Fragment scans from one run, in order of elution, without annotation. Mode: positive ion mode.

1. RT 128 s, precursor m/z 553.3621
- dominant: 244.134
- minor: 147.079, 183.152, 211.147, 227.104, 245.135, 310.215

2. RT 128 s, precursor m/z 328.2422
- dominant: 215.143
- major: 229.157
- minor: 70.069, 169.135, 170.133, 180.052, 183.153, 213.127, 216.152
- trace: 86.104, 190.035, 191.037, 211.149

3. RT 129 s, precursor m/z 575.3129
- dominant: 217.133, 428.219
- major: 120.083, 216.105, 226.120, 234.110, 245.127, 331.166, 429.222, 575.309
- minor: 115.097, 195.116, 227.111, 313.154

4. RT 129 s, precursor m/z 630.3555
- dominant: 244.134
- minor: 147.078, 240.140, 245.132, 369.197, 387.204, 391.200
- trace: 129.108, 217.133, 222.131

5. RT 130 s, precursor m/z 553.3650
- dominant: 244.135
- minor: 147.080, 183.152, 211.147, 245.136

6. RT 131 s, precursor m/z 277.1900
- dominant: 70.068, 86.099, 130.055, 169.136, 183.154, 211.147, 227.107, 244.134
- major: 84.048, 147.080, 194.130, 197.134, 212.147, 264.210

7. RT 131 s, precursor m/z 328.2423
- dominant: 215.142
- major: 70.068
- minor: 84.087, 98.985, 168.069, 169.137, 183.149, 190.041, 204.087, 210.086, 216.145, 229.161, 269.179, 295.127

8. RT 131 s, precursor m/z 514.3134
- dominant: 284.128, 415.222
- major: 155.085, 169.138, 197.133, 243.137
- minor: 159.083, 187.078, 254.156, 302.140, 318.170, 383.194, 397.213, 416.225

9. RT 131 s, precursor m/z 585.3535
- dominant: 226.121, 339.206, 355.163, 472.247
- major: 183.151, 198.126, 211.147, 241.084, 357.184
- minor: 115.091, 230.112, 247.132, 258.115, 473.246

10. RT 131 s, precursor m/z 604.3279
- dominant: 136.080, 169.138, 227.108, 233.132, 261.125, 326.175, 360.195, 489.238
- major: 197.135, 327.177, 441.236, 461.241
- minor: 116.074, 229.120

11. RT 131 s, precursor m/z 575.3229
- dominant: 217.132, 428.216
- major: 120.084, 226.123, 234.113, 245.132, 246.135, 331.163
- minor: 211.140, 216.100, 244.131, 314.143, 342.185, 429.210

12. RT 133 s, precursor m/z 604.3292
- dominant: 169.137, 197.132, 227.106, 233.134, 261.128, 326.174, 489.235
- major: 136.078, 360.195, 441.237
- minor: 116.074, 229.123, 461.242, 490.235

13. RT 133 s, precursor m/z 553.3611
- dominant: 244.133
- major: 147.080, 211.147
- minor: 70.072, 169.137, 183.154, 212.110, 229.157, 230.119, 245.124, 343.197

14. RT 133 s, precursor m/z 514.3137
- dominant: 229.154, 284.126, 415.221
- major: 127.089, 155.087, 169.136, 187.072, 197.132, 243.135, 261.144, 285.129, 318.164, 416.213
- minor: 141.078

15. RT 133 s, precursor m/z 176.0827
- dominant: 159.071
- minor: 130.069, 131.068, 158.067, 160.073, 174.095
- trace: 120.049, 134.066

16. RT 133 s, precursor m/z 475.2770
- dominant: 169.138, 197.133, 233.131, 261.124
- major: 116.075, 136.076
- minor: 70.072, 137.083, 170.141, 229.158, 262.117, 279.139, 360.197, 376.185

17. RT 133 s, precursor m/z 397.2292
- dominant: 229.160
- minor: 70.071, 120.081, 143.115, 155.099, 165.111, 169.137, 181.088, 183.156, 217.125, 249.114, 278.131, 299.138, 306.068

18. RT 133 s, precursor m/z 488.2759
- dominant: 217.138, 341.186
- major: 120.083, 218.144, 244.135, 245.122
- minor: 70.067, 147.067, 183.153, 211.147, 215.142, 246.132, 261.128, 342.193

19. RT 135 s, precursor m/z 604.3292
- dominant: 169.137, 197.131, 227.106, 233.131, 261.126, 326.175, 360.192, 489.235
- major: 136.079, 441.236
- minor: 116.076, 201.127, 229.119, 262.124

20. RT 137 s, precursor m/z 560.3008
- dominant: 245.118
- major: 169.101
- minor: 120.085, 141.106, 217.139, 246.121, 316.169, 392.187
- trace: 298.159

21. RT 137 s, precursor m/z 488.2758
- dominant: 217.137, 244.135, 245.130, 341.184
- major: 120.086
- minor: 70.069, 147.080, 183.148, 211.146, 218.135, 227.103, 233.127, 246.142, 342.190

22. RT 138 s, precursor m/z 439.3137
- dominant: 183.153, 211.148, 229.158, 326.211
- minor: 86.098, 126.060, 195.115, 212.160, 213.126, 215.135, 249.098, 264.130, 283.161, 327.214

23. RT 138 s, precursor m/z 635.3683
- dominant: 314.175
- major: 217.122
- minor: 183.149, 213.123, 244.136, 253.172, 296.164, 315.177, 341.192, 342.190, 419.229, 427.256, 465.210
- trace: 330.147

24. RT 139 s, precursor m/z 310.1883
- dominant: 217.136, 244.169
- major: 70.068, 120.085, 147.116
- minor: 84.088, 104.055, 130.087, 131.093, 136.096, 153.098, 181.132, 226.156, 300.178

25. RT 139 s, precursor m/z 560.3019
- dominant: 245.117
- major: 141.107, 169.100
- minor: 120.085, 246.119, 298.151, 316.167, 392.182
- trace: 217.128

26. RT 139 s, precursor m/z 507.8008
- dominant: 217.120, 266.126, 314.176, 474.214
- major: 101.076, 155.099, 181.096, 245.125, 491.233
- minor: 70.068, 229.129, 237.118, 328.166, 345.177

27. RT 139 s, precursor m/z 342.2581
- dominant: 229.159
- minor: 86.100, 183.154, 230.170

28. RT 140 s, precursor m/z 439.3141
- dominant: 183.150, 211.148, 229.159
- major: 86.099, 326.212
- minor: 70.068, 98.067, 162.099, 184.148, 197.126, 213.156, 230.154, 306.146, 409.746

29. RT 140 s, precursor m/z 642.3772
- dominant: 226.119, 355.163, 472.241
- major: 455.217
- minor: 115.091, 185.165, 198.125, 229.131, 240.106, 244.125, 312.157, 339.162, 358.194, 375.181

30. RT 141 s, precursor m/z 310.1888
- dominant: 244.169
- major: 70.068, 104.056, 120.084, 147.117, 217.137, 226.158
- minor: 84.086, 121.089, 129.106, 130.096, 227.146, 245.159, 300.176

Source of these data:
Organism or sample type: Pseudomonas aeruginosa
MS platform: microTOF LC
Study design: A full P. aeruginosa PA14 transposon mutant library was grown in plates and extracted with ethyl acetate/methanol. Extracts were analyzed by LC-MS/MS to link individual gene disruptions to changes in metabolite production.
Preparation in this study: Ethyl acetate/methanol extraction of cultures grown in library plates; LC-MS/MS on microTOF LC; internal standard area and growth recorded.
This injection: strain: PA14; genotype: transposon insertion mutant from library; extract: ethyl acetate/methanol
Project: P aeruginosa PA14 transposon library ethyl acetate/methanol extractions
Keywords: proteomics
